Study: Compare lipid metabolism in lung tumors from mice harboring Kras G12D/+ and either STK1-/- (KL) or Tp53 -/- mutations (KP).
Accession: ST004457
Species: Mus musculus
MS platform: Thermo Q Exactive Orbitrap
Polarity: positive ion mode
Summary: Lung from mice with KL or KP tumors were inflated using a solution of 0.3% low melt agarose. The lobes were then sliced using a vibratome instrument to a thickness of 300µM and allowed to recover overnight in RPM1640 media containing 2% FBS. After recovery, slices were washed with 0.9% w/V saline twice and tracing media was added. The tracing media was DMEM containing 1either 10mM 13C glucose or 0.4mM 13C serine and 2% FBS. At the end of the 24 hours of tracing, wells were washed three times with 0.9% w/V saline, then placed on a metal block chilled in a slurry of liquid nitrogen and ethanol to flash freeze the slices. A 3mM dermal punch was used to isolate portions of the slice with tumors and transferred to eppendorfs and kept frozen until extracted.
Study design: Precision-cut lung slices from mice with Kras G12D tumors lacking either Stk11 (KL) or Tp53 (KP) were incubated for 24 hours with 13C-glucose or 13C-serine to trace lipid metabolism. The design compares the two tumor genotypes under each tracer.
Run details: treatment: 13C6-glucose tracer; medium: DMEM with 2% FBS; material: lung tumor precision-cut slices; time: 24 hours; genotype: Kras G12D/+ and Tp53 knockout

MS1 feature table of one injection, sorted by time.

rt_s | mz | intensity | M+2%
952 | 955.806 | 9.4e5 | -
952 | 903.783 | 7.7e5 | -
952 | 814.670 | 7.2e5 | -
953 | 1000.814 | 4.4e6 | -
953 | 890.830 | 3.8e6 | -
953 | 893.840 | 2.4e6 | -
953 | 1002.760 | 8.6e5 | -
954 | 601.519 | 4.9e6 | -
954 | 813.684 | 2.7e6 | -
954 | 811.669 | 1.2e6 | -
954 | 918.805 | 1.2e6 | -
954 | 761.580 | 6.7e5 | -
955 | 882.804 | 6.0e6 | -
955 | 1451.996 | 5.9e6 | 46
955 | 599.503 | 5.6e6 | -
955 | 935.828 | 3.9e6 | -
955 | 1473.977 | 3.3e6 | 40
955 | 894.702 | 2.0e6 | -
955 | 900.864 | 1.3e6 | -
955 | 883.745 | 1.3e6 | -
955 | 625.519 | 1.8e6 | -
955 | 943.714 | 1.7e6 | -
955 | 1472.032 | 1.2e6 | -
955 | 888.794 | 7.4e5 | -
956 | 940.846 | 1.1e6 | -
957 | 868.760 | 1.7e6 | -
957 | 1703.507 | 7.7e5 | -
957 | 652.624 | 9.2e5 | -
957 | 889.763 | 6.9e5 | -
958 | 938.816 | 7.8e5 | -
958 | 626.523 | 7.1e5 | -
958 | 824.655 | 1.3e6 | 28
958 | 1711.471 | 7.9e5 | -
959 | 869.763 | 1.1e6 | -
959 | 1706.517 | 1.1e6 | -
960 | 813.684 | 6.1e6 | -
960 | 815.700 | 5.5e6 | -
960 | 718.574 | 2.8e6 | -
960 | 737.579 | 2.1e6 | -
960 | 630.618 | 2.1e6 | -
960 | 811.668 | 2.0e6 | -
960 | 703.575 | 1.9e6 | -
960 | 760.585 | 1.9e6 | -
960 | 758.569 | 1.8e6 | -
960 | 720.590 | 1.4e6 | -
960 | 736.575 | 1.1e6 | -
960 | 787.668 | 1.1e6 | -
960 | 810.600 | 1.1e6 | -
960 | 920.770 | 9.1e5 | -
960 | 786.601 | 8.6e5 | -
960 | 1712.478 | 6.8e5 | -
960 | 904.804 | 6.7e5 | -
960 | 1708.524 | 9.9e5 | -
960 | 780.744 | 8.5e5 | -
961 | 552.507 | 1.1e6 | -
961 | 963.811 | 6.6e5 | -
962 | 804.743 | 1.7e6 | 19
962 | 982.791 | 8.8e5 | -
962 | 875.657 | 7.2e5 | -
963 | 933.778 | 1.1e6 | -
963 | 930.836 | 1.0e6 | -
963 | 958.791 | 7.3e5 | -
963 | 720.650 | 1.7e6 | -
963 | 680.634 | 1.0e6 | -
963 | 924.708 | 7.3e5 | -
963 | 956.828 | 7.2e5 | -
963 | 750.712 | 7.1e5 | -
964 | 981.787 | 1.2e6 | -
964 | 863.785 | 1.0e6 | -
964 | 947.746 | 1.1e6 | -
964 | 859.714 | 8.2e5 | -
965 | 509.493 | 8.0e5 | -
966 | 931.772 | 4.3e6 | -
966 | 890.796 | 2.8e6 | -
966 | 859.774 | 7.4e5 | -
966 | 855.762 | 7.0e6 | 41
967 | 1686.471 | 8.0e5 | -
967 | 721.653 | 7.4e5 | -
967 | 915.856 | 7.2e5 | -
967 | 869.810 | 6.6e5 | -
967 | 863.785 | 1.3e6 | -
967 | 862.754 | 1.1e6 | -
967 | 723.660 | 7.9e5 | -
968 | 858.773 | 1.8e6 | -
968 | 1761.568 | 1.1e6 | -
968 | 1697.568 | 1.1e6 | -
968 | 836.807 | 7.3e5 | -
968 | 870.783 | 7.2e5 | -
968 | 978.839 | 4.4e6 | -
968 | 889.795 | 4.3e6 | -
968 | 1500.996 | 1.1e6 | -
969 | 1682.516 | 7.0e6 | -
969 | 886.785 | 6.3e6 | 26
969 | 1685.528 | 5.6e6 | 49
969 | 666.675 | 3.2e6 | 21
969 | 1679.506 | 2.9e6 | -
969 | 1758.555 | 1.0e6 | -
969 | 1026.848 | 8.2e5 | -
969 | 868.836 | 6.9e6 | -
969 | 877.866 | 4.5e6 | -
969 | 879.873 | 2.6e6 | -
969 | 865.796 | 1.4e6 | -
969 | 867.801 | 1.1e6 | -
970 | 628.538 | 1.1e6 | -
970 | 906.831 | 7.0e5 | -
970 | 863.759 | 6.7e5 | -
970 | 872.849 | 5.6e6 | -
970 | 1495.036 | 2.8e6 | -
970 | 1478.011 | 2.5e6 | 48
970 | 1687.474 | 2.3e6 | -
970 | 1499.993 | 1.2e6 | -
970 | 1685.467 | 1.1e6 | -
970 | 865.765 | 1.1e6 | -
970 | 1696.565 | 1.0e6 | -
970 | 1502.002 | 8.7e5 | -
970 | 1698.573 | 6.9e5 | 92
970 | 923.838 | 6.6e5 | -
971 | 875.859 | 6.9e6 | -
971 | 873.712 | 3.0e6 | -
971 | 1680.510 | 2.9e6 | -
971 | 1690.485 | 2.4e6 | -
971 | 893.801 | 2.3e6 | -
971 | 699.595 | 2.2e6 | -
971 | 866.769 | 1.4e6 | -
971 | 881.881 | 1.3e6 | -
971 | 862.783 | 1.2e6 | -
971 | 871.704 | 1.1e6 | -
971 | 880.877 | 1.0e6 | -
971 | 1691.548 | 8.1e5 | -
971 | 869.839 | 7.5e6 | 110
971 | 1684.525 | 4.1e6 | -
971 | 1760.563 | 1.2e6 | -
971 | 837.733 | 7.4e5 | -
972 | 551.503 | 4.3e6 | 15
972 | 727.565 | 4.2e6 | 15
972 | 1496.041 | 2.6e6 | -
972 | 878.871 | 2.4e6 | -
972 | 627.534 | 1.8e6 | -
972 | 1684.464 | 9.5e5 | -
972 | 744.592 | 5.5e6 | 14
972 | 554.513 | 5.1e6 | 11
972 | 576.506 | 3.6e6 | -
972 | 1689.480 | 1.6e6 | -
972 | 894.803 | 1.4e6 | -
972 | 1692.491 | 1.1e6 | -
972 | 700.598 | 9.2e5 | -
973 | 860.749 | 7.6e5 | -
973 | 860.771 | 1.1e6 | -
974 | 580.519 | 8.1e5 | -
974 | 1757.550 | 6.8e5 | -
974 | 874.857 | 5.9e6 | -
974 | 929.824 | 4.9e6 | -
974 | 869.698 | 4.1e6 | -
974 | 858.742 | 3.7e6 | -
974 | 810.755 | 9.1e5 | -
974 | 920.828 | 7.8e5 | -
974 | 870.783 | 7.8e5 | -
974 | 890.853 | 7.4e5 | -
975 | 872.709 | 5.2e6 | -
975 | 871.762 | 4.9e6 | -
975 | 1681.514 | 2.0e6 | -
975 | 914.855 | 1.1e6 | -
975 | 1695.561 | 1.1e6 | -
975 | 813.765 | 1.1e6 | -
975 | 874.713 | 9.7e5 | -
975 | 1762.572 | 8.4e5 | -
975 | 868.776 | 1.2e6 | -
975 | 1510.419 | 7.3e5 | -
975 | 896.810 | 7.1e5 | -
976 | 892.798 | 9.4e5 | -
976 | 642.654 | 8.4e5 | -
977 | 1535.409 | 9.5e5 | -
978 | 930.822 | 1.3e6 | -
978 | 864.763 | 1.1e6 | -
978 | 1531.397 | 8.2e5 | 74
978 | 1734.555 | 8.1e5 | -
978 | 1513.427 | 7.8e5 | -
978 | 631.621 | 6.8e5 | -
978 | 930.781 | 4.5e6 | -
978 | 886.822 | 1.1e6 | -
978 | 1534.405 | 1.1e6 | -
978 | 860.772 | 7.4e5 | -
979 | 684.695 | 1.2e6 | -
979 | 665.681 | 7.8e5 | -
979 | 700.658 | 2.1e6 | 16
979 | 1738.572 | 6.8e5 | -
979 | 666.685 | 6.7e5 | -
981 | 933.731 | 1.5e6 | -
981 | 570.524 | 1.2e6 | -
981 | 1736.563 | 1.1e6 | -
981 | 638.671 | 1.0e6 | -
981 | 671.503 | 9.6e5 | -
981 | 948.752 | 6.6e5 | -
982 | 836.807 | 1.0e6 | -
982 | 1033.899 | 1.0e6 | -
982 | 597.487 | 6.9e5 | -
983 | 958.821 | 4.9e6 | -
983 | 636.665 | 4.6e6 | -
983 | 1735.555 | 7.5e5 | -
983 | 1445.022 | 1.7e6 | -
983 | 1427.996 | 1.1e6 | -
983 | 686.680 | 9.0e5 | -
983 | 1449.977 | 7.8e5 | -
984 | 704.691 | 1.7e6 | -
984 | 934.735 | 9.5e5 | -
984 | 956.828 | 7.6e5 | -
986 | 1002.850 | 2.0e6 | -
986 | 1446.026 | 1.3e6 | -
986 | 1428.999 | 1.0e6 | -
986 | 936.801 | 1.7e6 | -
986 | 939.811 | 1.5e6 | -
986 | 918.853 | 1.4e6 | -
988 | 913.794 | 2.8e6 | -
988 | 910.785 | 2.1e6 | -
988 | 1000.824 | 1.6e6 | -
988 | 923.869 | 1.3e6 | -
988 | 1032.896 | 1.2e6 | -
988 | 959.824 | 3.7e6 | -
988 | 1024.834 | 1.1e6 | -
988 | 927.880 | 1.0e6 | -
988 | 979.838 | 8.3e5 | -
988 | 1447.030 | 8.2e5 | -
988 | 684.613 | 8.2e5 | -
989 | 874.727 | 2.8e6 | 26
989 | 1048.833 | 6.8e5 | -
989 | 911.829 | 7.4e6 | -
989 | 913.834 | 7.0e6 | 65
989 | 877.738 | 1.4e6 | -
989 | 937.805 | 1.4e6 | -
989 | 920.858 | 1.2e6 | -
989 | 909.776 | 1.0e6 | -
989 | 1022.817 | 7.7e5 | -
989 | 782.570 | 6.8e5 | -
990 | 910.824 | 4.1e6 | -
990 | 999.820 | 4.0e6 | -
990 | 908.756 | 2.3e6 | -
990 | 921.862 | 1.3e6 | -
990 | 919.855 | 1.3e6 | -
990 | 944.818 | 6.8e5 | -
990 | 925.874 | 1.2e6 | -
990 | 982.821 | 1.1e6 | -
991 | 907.814 | 4.5e6 | -
991 | 586.567 | 1.3e6 | -
991 | 957.789 | 1.1e6 | -
991 | 917.849 | 2.4e6 | -
991 | 922.866 | 1.0e6 | -
992 | 907.753 | 6.3e6 | -
992 | 998.817 | 5.2e6 | -
992 | 921.719 | 8.6e5 | -
993 | 922.724 | 3.1e6 | -
993 | 884.771 | 8.4e5 | -
993 | 881.757 | 7.5e5 | -
993 | 912.832 | 5.2e6 | -
993 | 943.816 | 1.3e6 | -
994 | 905.807 | 4.7e6 | -
994 | 924.870 | 8.8e5 | -
994 | 945.822 | 7.2e5 | -
994 | 919.714 | 2.5e6 | -
994 | 1475.993 | 2.0e6 | -
994 | 1787.582 | 1.1e6 | 30
994 | 909.759 | 6.6e5 | -
995 | 1471.037 | 3.9e6 | 52
995 | 602.522 | 2.2e6 | -
995 | 955.823 | 1.3e6 | -
995 | 1784.562 | 1.1e6 | -
995 | 958.792 | 7.9e5 | -
995 | 563.539 | 2.3e6 | -
995 | 914.762 | 1.5e6 | -
995 | 842.767 | 1.3e6 | -
995 | 892.784 | 8.8e5 | -
996 | 1454.010 | 3.1e6 | 45
996 | 931.806 | 1.7e6 | -
996 | 929.798 | 9.1e5 | -
996 | 881.758 | 7.6e5 | -
997 | 601.519 | 5.5e6 | -
997 | 983.883 | 7.7e5 | -
997 | 604.538 | 7.4e5 | -
997 | 1782.547 | 7.1e5 | -
998 | 861.799 | 1.1e6 | -
998 | 1478.001 | 8.6e5 | -
998 | 904.744 | 7.8e6 | -
998 | 977.756 | 4.5e6 | -
998 | 924.730 | 6.9e5 | -
999 | 841.765 | 2.3e6 | -
999 | 1786.574 | 1.3e6 | -
999 | 1783.560 | 1.2e6 | -
1000 | 928.795 | 1.3e6 | -
1000 | 1018.738 | 8.0e5 | -
1000 | 863.747 | 2.2e6 | -
1001 | 905.747 | 3.1e6 | -
1001 | 529.498 | 2.5e6 | 13
1001 | 546.524 | 2.3e6 | -
1001 | 815.700 | 2.3e6 | -
1001 | 913.760 | 2.1e6 | -
1001 | 978.821 | 1.8e6 | -
1001 | 813.685 | 1.8e6 | -
1001 | 923.748 | 1.3e6 | -
1001 | 718.574 | 1.1e6 | -
1001 | 897.776 | 9.8e5 | -
1001 | 650.644 | 8.4e5 | -
1001 | 811.668 | 7.7e5 | -
1001 | 585.524 | 7.6e5 | -
1001 | 920.771 | 7.5e5 | -
1001 | 915.771 | 6.9e5 | -
1001 | 537.524 | 3.5e6 | -
1001 | 979.762 | 1.5e6 | -
1001 | 956.863 | 1.2e6 | -
1002 | 860.796 | 6.6e6 | -
1002 | 993.731 | 1.2e6 | -
1002 | 605.550 | 1.0e6 | -
1002 | 996.740 | 6.6e5 | -
1003 | 910.812 | 4.7e6 | -
1003 | 978.759 | 3.4e6 | -
1003 | 980.765 | 2.8e6 | -
1003 | 603.535 | 1.4e6 | -
1003 | 982.773 | 6.7e5 | -
1004 | 809.490 | 1.7e6 | -
1004 | 932.828 | 1.6e6 | -
1004 | 981.767 | 1.4e6 | -
1004 | 924.751 | 1.1e6 | -
1004 | 907.849 | 9.8e5 | -
1005 | 907.771 | 5.5e6 | -
1005 | 593.586 | 1.2e6 | -
1005 | 628.623 | 1.2e6 | -
1005 | 611.597 | 1.1e6 | -
1005 | 891.780 | 1.1e6 | -
1006 | 865.805 | 7.5e6 | 7
1006 | 713.639 | 6.6e5 | -
1006 | 864.750 | 1.4e6 | -
1007 | 747.684 | 5.2e6 | 10
1008 | 609.524 | 6.8e5 | -
1010 | 914.815 | 2.4e6 | -
1010 | 930.790 | 9.4e5 | -
1011 | 959.744 | 1.4e6 | -
1012 | 846.756 | 9.9e5 | -
1012 | 982.878 | 9.5e5 | -
1012 | 1001.826 | 2.8e6 | -
1012 | 907.849 | 8.2e5 | -
1013 | 1481.030 | 1.7e6 | -
1014 | 933.809 | 2.2e6 | -
1014 | 957.800 | 1.8e6 | -
1014 | 906.848 | 9.9e5 | -
1014 | 696.649 | 8.8e5 | -
1014 | 522.524 | 8.5e5 | -
1014 | 1480.026 | 1.7e6 | -
1014 | 894.789 | 9.7e5 | -
1014 | 844.810 | 8.9e5 | -
1015 | 1497.053 | 2.1e6 | 59
1015 | 642.618 | 2.1e6 | -
1015 | 627.534 | 1.7e6 | -
1015 | 1502.008 | 1.0e6 | -
1015 | 1482.033 | 9.3e5 | -
1016 | 932.806 | 3.0e6 | -
1016 | 884.787 | 1.1e6 | -
1016 | 661.613 | 8.3e5 | -
1017 | 1267.203 | 1.1e6 | -
1017 | 900.731 | 7.8e5 | -
1018 | 830.759 | 6.8e6 | -
1018 | 930.820 | 7.1e6 | -
1018 | 647.573 | 2.9e6 | -
1018 | 692.691 | 2.7e6 | 13
1018 | 674.680 | 2.2e6 | 16
1018 | 945.729 | 8.4e5 | -
1018 | 941.858 | 7.9e5 | -
1018 | 940.854 | 7.3e5 | -
1019 | 1029.867 | 7.4e5 | -
1019 | 905.800 | 2.2e6 | -
1019 | 725.693 | 2.0e6 | -
1019 | 961.844 | 7.3e5 | -
1020 | 884.819 | 5.6e6 | -
1020 | 931.824 | 2.6e6 | -
1020 | 893.848 | 2.3e6 | -
1020 | 648.577 | 1.5e6 | -
1020 | 833.770 | 1.2e6 | -
1020 | 1739.563 | 8.9e5 | -
1020 | 895.854 | 7.7e5 | -
1020 | 889.834 | 7.7e6 | -
1020 | 605.532 | 9.4e5 | -
1020 | 958.770 | 8.5e5 | -
1021 | 892.845 | 2.4e6 | -
1021 | 576.507 | 1.4e6 | -
1021 | 860.771 | 1.3e6 | -
1021 | 726.697 | 1.2e6 | -
1021 | 1026.847 | 8.7e5 | -
1021 | 1034.912 | 8.0e5 | -
1022 | 954.820 | 3.5e6 | -
1022 | 917.812 | 1.6e6 | -
1022 | 832.766 | 1.5e6 | -
1022 | 935.838 | 1.2e6 | -
1022 | 856.775 | 6.6e5 | -
1022 | 886.824 | 6.2e6 | -
1022 | 888.831 | 6.1e6 | -
1022 | 898.725 | 3.6e6 | -
1022 | 894.851 | 8.7e5 | -
1023 | 883.814 | 6.2e6 | -
1023 | 891.840 | 5.0e6 | -
1023 | 885.758 | 1.1e6 | -
1023 | 938.816 | 2.7e6 | -
1023 | 1737.497 | 1.2e6 | -
1023 | 579.516 | 7.0e5 | -
